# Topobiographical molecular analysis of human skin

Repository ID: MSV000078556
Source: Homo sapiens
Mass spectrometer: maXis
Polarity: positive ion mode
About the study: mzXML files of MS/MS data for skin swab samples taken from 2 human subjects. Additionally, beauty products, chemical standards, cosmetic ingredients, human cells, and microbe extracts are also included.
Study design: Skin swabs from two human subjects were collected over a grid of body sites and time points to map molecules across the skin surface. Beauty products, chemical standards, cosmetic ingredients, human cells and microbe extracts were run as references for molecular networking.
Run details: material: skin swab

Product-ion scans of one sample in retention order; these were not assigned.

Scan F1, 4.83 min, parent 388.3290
386.358:999 386.309:437 330.231:656 329.228:687 289.127:624 280.168:593 268.974:593 232.041:687 215.018:624 122.024:593 110.070:593

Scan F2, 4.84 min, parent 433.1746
431.274:316 418.123:305 403.104:957 387.068:683 373.056:631 360.084:505 359.067:641 358.067:368 357.062:379 345.065:999 342.062:316 339.084:442 329.081:295 317.072:295 315.080:379 289.074:358 271.056:536 227.056:284 212.156:316 165.054:494 154.058:284 111.041:295

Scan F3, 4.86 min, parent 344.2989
342.302:117 326.014:111 324.283:128 306.016:111 302.939:111 286.208:388 285.206:999 280.258:144 251.059:111 201.182:105 201.125:122 183.174:233 165.078:117 164.079:183 163.075:977 145.070:111 120.080:111 117.068:105 116.070:111 115.087:166 106.033:105 105.033:677

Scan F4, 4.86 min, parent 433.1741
373.057:523 359.080:571 345.056:785 285.800:571 272.069:500 269.141:523 269.085:500 261.116:500 237.218:999 233.084:500 231.022:571 230.146:500 211.138:500 205.090:500 189.110:761 183.027:523 165.049:927 163.037:547 159.031:642 156.969:500 136.056:927 120.084:500

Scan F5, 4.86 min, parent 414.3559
412.320:388 399.239:333 394.144:388 379.218:444 377.146:351 368.150:351 351.143:351 348.039:370 324.222:351 319.272:351 287.140:444 283.914:351 209.089:407 168.112:370 147.117:999 130.086:388 129.103:370 105.071:351 103.023:481

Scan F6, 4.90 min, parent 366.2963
358.178:82 352.186:63 348.263:129 340.799:58 327.146:71 324.666:60 321.270:140 320.271:118 289.075:71 288.141:58 273.069:69 264.128:60 259.105:60 163.073:69 157.079:124 156.076:999 147.050:60 138.064:99 111.072:99 110.071:738 95.060:115 93.044:99

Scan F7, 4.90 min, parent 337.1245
335.212:999 303.202:413 214.034:456 204.179:456 200.050:434 198.036:413 121.062:413

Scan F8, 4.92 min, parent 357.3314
355.287:96 342.244:126 341.244:467 319.027:80 299.231:161 298.210:383 297.206:999 295.244:77 254.256:103 227.128:80 215.193:88 213.186:390 195.174:318 189.992:80 163.073:543 159.076:616 144.103:77 129.103:130 116.068:77 115.082:88 113.070:149 93.069:92

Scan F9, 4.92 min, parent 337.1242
335.222:541 331.201:957 311.077:957 287.207:874 277.224:791 275.136:832 253.073:832 252.157:999 236.010:832 222.164:791 200.151:874 177.092:874 151.956:874

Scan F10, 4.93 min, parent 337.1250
335.217:999 319.214:285 280.128:428 278.119:410 256.208:375 248.903:375 236.090:357 230.016:464 153.127:357 105.065:357

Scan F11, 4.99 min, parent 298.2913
282.278:181 281.268:265 280.262:999 275.257:178 262.249:167 259.256:73 257.246:279 250.252:125 239.238:125 239.167:164 237.926:77 207.179:97 167.103:73 165.159:77 163.145:132 161.136:73 151.148:94 123.117:80 119.082:80 109.102:136 101.059:73 91.054:80

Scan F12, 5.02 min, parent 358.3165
299.222:558 293.219:154 241.220:132 237.220:140 236.102:169 207.104:162 205.072:147 187.079:147 179.052:147 169.194:140 164.078:206 163.076:999 159.081:154 144.104:132 125.094:154 106.035:140 105.035:419

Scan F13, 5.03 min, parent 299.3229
289.148:87 283.280:196 282.280:999 280.266:196 275.254:125 263.208:92 258.249:104 257.246:395 244.084:87 240.241:117 239.233:150 211.210:83 193.153:83 187.966:100 173.111:87 155.178:83 125.097:83 109.101:83 105.035:87 103.075:129 95.084:83 91.054:121

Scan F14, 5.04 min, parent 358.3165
337.059:98 325.200:98 321.201:98 305.221:127 299.220:779 297.936:108 297.253:108 262.232:103 258.105:118 242.245:108 241.210:113 237.225:127 213.183:108 197.193:152 164.077:137 163.074:999 144.105:103 132.103:103 129.056:123 115.085:147 109.062:98 105.032:211

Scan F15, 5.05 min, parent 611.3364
609.399:529 573.308:529 572.314:588 557.360:558 544.220:617 544.132:646 405.179:382 402.226:558 381.164:500 379.241:676 349.182:558 337.104:734 299.298:529 289.137:558 277.099:588 269.128:588 229.095:617 227.128:999 145.962:588 107.049:764

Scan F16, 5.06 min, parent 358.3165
356.279:298 340.279:143 339.296:248 336.103:130 319.048:118 317.063:143 305.047:143 299.220:465 297.260:143 271.059:118 237.225:99 223.131:118 201.072:118 164.077:223 163.074:999 161.998:130 161.131:161 157.104:130 153.078:124 142.076:143 135.116:155 105.034:565

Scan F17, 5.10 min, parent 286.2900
281.818:84 268.264:999 251.258:122 241.225:103 238.252:195 209.170:73 205.155:92 197.189:153 177.163:80 155.158:80 153.127:73 137.098:111 135.118:73 131.106:77 123.114:77 121.099:107 117.056:73 113.068:84 109.103:77 105.034:134 99.078:92 95.091:77

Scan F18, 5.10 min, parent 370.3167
368.260:241 354.223:325 352.303:241 351.298:325 313.226:241 311.223:746 301.099:253 271.046:229 254.247:999 253.210:241 227.200:193 227.158:241 214.083:253 209.187:277 191.191:301 160.078:265 153.122:229 147.115:277 135.086:361 132.119:277 129.104:265 115.086:289

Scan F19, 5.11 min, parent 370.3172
352.282:98 351.301:188 337.252:98 327.301:90 319.183:90 313.230:137 311.220:999 254.248:666 254.219:90 236.986:107 228.201:111 227.200:256 209.189:167 198.999:102 189.121:102 163.111:90 161.136:94 144.097:98 137.129:94 134.096:90 116.092:90 115.086:205

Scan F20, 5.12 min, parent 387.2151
385.286:54 334.138:64 332.134:121 331.130:999 311.168:64 275.070:77 270.127:77 267.269:74 231.076:114 227.051:67 175.013:121 166.167:80 145.094:64 130.999:84 128.062:70 127.040:80 117.066:67

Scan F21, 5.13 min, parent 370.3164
355.256:178 312.225:282 311.221:999 309.280:77 304.117:71 269.186:71 254.247:212 229.158:71 227.200:182 210.188:145 209.191:175 199.092:71 191.177:195 179.175:91 149.128:71 144.100:118 135.118:111 129.081:101 117.066:71 115.088:121 109.102:151 94.067:101

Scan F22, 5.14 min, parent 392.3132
375.275:100 374.272:111 363.207:137 355.249:100 346.280:386 313.159:90 254.245:106 227.122:100 221.187:122 209.152:132 201.145:106 197.102:111 156.077:476 149.024:137 111.076:116 110.071:999 109.097:100 109.062:100 95.062:153 93.046:100 91.052:106

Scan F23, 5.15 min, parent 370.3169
356.262:305 355.257:999 319.219:163 318.250:149 312.227:588 311.221:971 281.134:149 255.164:156 241.145:156 209.187:149 197.192:291 185.088:149 179.177:156 159.076:638 144.107:149 144.069:149 139.150:149 135.118:156 115.088:184 114.053:149 113.072:269 107.090:170

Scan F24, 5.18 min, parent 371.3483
270.271:20 269.267:195 268.263:999

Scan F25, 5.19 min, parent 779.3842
767.690:39 605.872:31 580.706:41 498.167:31 441.259:36 440.207:55 439.199:68 438.194:360 437.194:999 416.213:45 415.221:41 367.265:35 365.139:109 363.209:47 355.155:31 337.172:39 335.294:29 268.265:53 221.110:31 189.783:35 143.099:32 119.085:49

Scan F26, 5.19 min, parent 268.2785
255.101:314 254.100:342 248.098:371 247.100:357 245.093:671 238.083:285 236.089:585 228.097:300 227.086:186 211.203:300 208.073:342 205.067:357 178.053:642 169.049:357 150.048:357 135.082:999 127.076:400 119.084:271 107.097:428 105.069:285 98.977:271

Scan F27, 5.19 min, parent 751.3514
591.826:34 477.290:34 439.208:138 438.197:326 437.195:999 415.888:36 415.217:39 374.232:34 365.170:41 337.230:39 281.134:33 268.277:34 260.086:31 227.134:33 221.072:34 218.125:36 151.145:34 145.080:33 135.081:31 121.032:31 119.089:33 102.064:36

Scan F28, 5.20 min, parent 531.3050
517.349:47 411.180:81 398.194:44 397.201:184 307.117:47 266.866:45 264.134:58 263.131:148 261.112:108 243.100:60 237.161:45 235.148:89 183.095:42 135.079:64 133.064:324 129.059:45 121.093:42 120.089:151 119.086:999 116.080:42 107.084:63 100.078:45

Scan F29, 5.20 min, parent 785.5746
571.325:28 496.739:32 437.198:48 422.217:27 415.212:27 373.329:87 372.328:270 371.327:626 370.296:71 321.222:29 309.141:28 269.265:215 268.309:29 268.264:999 213.116:30 211.206:31 187.117:26 184.078:29 177.102:26 133.039:27 119.083:36 111.121:27

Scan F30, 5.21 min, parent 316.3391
297.298:324 285.018:324 282.275:267 281.164:310 268.263:267 223.211:281 169.034:281 167.104:324 149.060:999 135.037:296 106.084:577 105.035:703

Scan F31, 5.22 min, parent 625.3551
573.399:666 531.169:606 467.099:636 438.197:878 437.183:666 418.727:636 417.241:999 411.267:666 336.224:666 324.677:727 297.126:606 283.111:606 267.217:727 237.004:606 231.082:575 229.132:727 198.058:666 189.113:636 183.099:606 168.105:575 156.103:787 107.086:696

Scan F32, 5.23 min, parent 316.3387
314.322:112 306.152:147 298.111:133 297.293:147 279.234:168 230.889:140 230.116:168 229.167:140 202.957:210 200.903:133 200.123:168 171.113:154 155.052:147 151.048:161 150.062:189 149.060:999 106.085:168 105.031:426

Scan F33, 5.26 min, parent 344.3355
326.303:150 309.299:205 308.294:999 303.050:79 281.925:72 279.285:116 278.281:120 268.248:75 226.218:82 225.222:82 172.106:72 165.166:75 164.080:96 163.076:496 153.019:75 147.077:82 139.092:86 126.068:75 119.082:79 105.034:202 104.871:96 91.052:68

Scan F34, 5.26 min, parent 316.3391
297.298:232 242.001:232 233.081:232 217.187:232 191.152:256 156.108:244 149.060:999 143.087:256 137.128:207 133.034:268 109.102:232 105.035:426

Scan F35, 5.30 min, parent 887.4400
884.441:743 883.437:820 867.430:615 866.405:999 671.277:589 487.306:589 387.967:615 369.169:563 360.148:563 349.186:563 340.209:563 313.188:563 292.140:897 218.108:666 215.135:563 192.119:615 181.101:563 174.091:640 167.088:589 164.985:666 143.123:615 124.943:589

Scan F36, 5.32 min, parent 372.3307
370.358:243 370.292:205 370.147:256 357.276:999 357.226:282 351.150:256 337.208:269 314.246:231 313.235:641 311.220:448 269.275:359 261.180:282 261.129:269 254.261:269 235.162:269 221.154:269 211.199:243 175.147:269 141.111:269 105.069:295 95.090:269

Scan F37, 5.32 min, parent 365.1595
363.249:999 345.233:851 340.194:740 331.012:740 276.031:703 245.181:777 243.100:555 217.949:851 210.088:740 208.147:925 177.116:740 163.111:888 156.111:814 156.093:961

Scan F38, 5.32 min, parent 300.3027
283.280:225 282.279:999 275.260:51 259.253:68 258.257:58 257.248:167 252.268:160 211.164:65 161.144:68 135.116:75 123.008:65 106.086:68 103.077:78

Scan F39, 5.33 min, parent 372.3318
370.290:348 369.322:333 357.283:290 314.232:290 313.239:999 289.222:391 269.268:304 268.266:188 256.234:188 255.200:275 233.175:275 229.185:304 211.209:246 187.139:405 137.094:275 135.116:304 115.087:376 95.086:319

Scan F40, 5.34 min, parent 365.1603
344.657:869 304.929:825 275.206:695 250.181:999 244.957:955 225.110:955 194.044:869 193.126:825

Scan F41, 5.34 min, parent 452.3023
433.263:54 413.166:51 384.162:54 382.267:62 382.181:59 367.848:56 367.242:51 327.053:54 322.160:49 313.293:62 312.259:157 311.258:999 237.149:126 211.170:51 201.831:59 141.026:72 133.099:56 121.104:59

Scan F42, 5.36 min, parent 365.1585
350.219:454 341.240:606 330.214:666 307.089:727 296.150:575 249.141:999 243.097:757 220.071:696 199.100:727 177.020:878

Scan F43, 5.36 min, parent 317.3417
315.212:126 315.186:110 302.189:137 281.251:148 263.232:93 232.990:115 223.080:121 222.122:110 219.104:121 193.035:121 150.065:225 149.058:999 107.084:110 105.033:225 97.103:115

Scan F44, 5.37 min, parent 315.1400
312.252:38 300.284:46 296.292:42 295.220:38 282.249:38 269.258:40 253.260:40 232.090:38 230.002:42 227.899:48 212.078:38 177.088:34 150.062:157 149.060:999 127.117:42 126.068:40 110.071:54 109.099:48 106.034:147 105.034:380 97.099:46

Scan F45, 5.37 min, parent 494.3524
479.251:49 476.311:79 413.281:58 391.181:64 337.117:73 331.190:67 324.247:104 312.261:134 311.256:405 283.175:58 267.158:64 253.212:58 187.062:64 186.078:70 185.076:165 184.073:999 159.046:58 155.052:122 128.082:73 124.998:107 116.079:70 98.979:122

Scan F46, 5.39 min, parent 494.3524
371.097:75 341.159:52 337.112:57 336.093:176 335.100:379 334.097:999 312.256:87 311.255:173 311.210:50 289.104:48 258.110:62 215.022:50 197.013:71 186.020:55 185.074:71 184.073:689 160.991:132 150.062:96 149.061:100 140.936:50 125.000:105 105.033:276

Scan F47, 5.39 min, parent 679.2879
585.368:94 524.387:94 486.166:102 398.224:118 367.144:94 366.141:330 365.136:999 357.178:102 350.074:98 338.108:184 337.107:909 334.098:94 333.107:94 217.149:86 194.981:86 172.106:102 163.083:106 151.080:102 149.061:90 129.099:98 117.090:90 105.028:86

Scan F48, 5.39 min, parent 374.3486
372.315:219 358.291:57 349.059:66 314.036:52 313.231:49 263.237:55 256.239:115 255.233:394 242.078:71 240.235:55 213.119:71 189.159:52 150.063:90 149.060:999 131.088:68 106.035:55 105.033:211 95.088:66

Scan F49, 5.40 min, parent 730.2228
560.641:79 555.713:79 436.079:95 435.077:162 434.078:999 419.240:98 417.066:349 416.065:691 405.161:79 338.114:73 293.140:70 274.056:105 256.026:76 247.143:79 239.958:70 237.124:79 197.011:120 184.070:82 160.984:79 149.058:349 129.061:73 105.034:117

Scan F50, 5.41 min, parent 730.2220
608.684:111 520.266:87 436.079:163 435.078:135 434.076:983 433.203:127 417.071:163 416.067:999 352.134:99 337.106:163 319.244:91 197.011:155 180.004:123 163.154:87 160.988:166 151.062:87 150.063:163 149.060:135 133.092:111 107.090:87 105.033:174 90.978:91

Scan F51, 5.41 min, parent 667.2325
664.374:100 513.283:67 512.797:64 493.479:64 418.796:59 383.255:77 356.074:51 355.079:159 354.717:51 354.082:200 353.078:999 351.146:56 345.181:62 337.105:92 305.172:54 239.090:56 227.127:41 208.989:51 150.983:41

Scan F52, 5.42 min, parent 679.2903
553.279:79 521.237:79 520.180:86 509.273:83 498.127:75 464.023:75 409.664:79 395.724:79 375.098:79 367.124:79 366.142:387 365.135:999 338.108:293 337.106:530 309.186:79 291.159:75 280.148:71 253.146:83 221.131:75 210.111:75 179.029:71 105.036:90

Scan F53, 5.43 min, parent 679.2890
659.453:81 470.167:77 368.148:143 367.145:89 366.141:351 365.231:81 365.136:999 356.175:93 353.157:85 338.108:251 337.104:366 251.208:93 227.158:93 226.015:77 211.138:81 203.104:81 151.040:96 149.055:135 122.101:89 119.086:89 117.090:81 114.110:81

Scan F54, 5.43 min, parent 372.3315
357.125:245 344.284:198 339.255:160 314.242:236 313.237:999 293.214:207 282.272:198 281.895:207 255.236:292 235.040:254 218.105:198 217.146:198 211.211:254 211.134:160 194.111:207 163.149:189 149.058:509 144.101:207 105.034:632 104.111:207

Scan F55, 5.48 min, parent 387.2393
385.313:322 384.310:256 369.274:113 326.237:127 325.238:73 253.146:68 241.220:48 237.149:519 211.083:46 201.147:59 192.111:217 191.106:999 174.098:62 173.097:221 159.077:53 149.095:50 147.080:85 145.064:53 135.080:60 120.086:45 119.086:68 107.048:60

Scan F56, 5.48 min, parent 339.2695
337.105:999 336.975:57 317.130:54 288.242:69 265.133:49 257.221:57 247.115:57 229.110:60 227.887:69 223.103:143 214.159:60 213.087:57 202.026:69 195.190:60 189.981:54 189.125:52 170.038:57 163.077:57 153.127:63 151.111:63 141.959:60 135.079:63

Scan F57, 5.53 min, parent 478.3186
476.264:62 465.326:86 462.283:73 458.234:114 446.265:69 421.339:66 397.118:66 384.124:86 338.280:301 337.273:999 319.223:76 289.222:76 270.159:66 216.063:80 159.113:73 139.113:69

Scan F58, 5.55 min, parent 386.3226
386.326:274 384.309:153 371.242:144 370.277:307 369.275:999 368.295:75 359.138:150 351.260:105 343.127:81 342.131:84 341.130:135 325.289:78 323.118:102 245.133:102 228.234:135 211.205:277 172.940:117 159.075:996 136.918:120 114.055:147 113.069:205 111.119:81

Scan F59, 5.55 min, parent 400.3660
398.323:508 381.272:195 363.259:110 353.251:169 343.153:220 343.086:169 336.712:178 299.162:195 283.147:161 282.252:279 281.248:999 211.933:330 209.122:161 156.081:229 154.968:161 148.084:169 131.975:229 113.964:186 105.071:169 99.044:186

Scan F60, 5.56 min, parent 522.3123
520.341:34 506.345:30 498.508:28 485.355:34 350.269:63 340.286:44 339.283:45 338.279:177 337.274:999 237.163:26 187.150:25 173.017:34 149.058:37 143.014:30 142.064:37 141.108:30 133.085:31 118.077:28 109.097:32 105.065:27 98.985:31 95.088:49
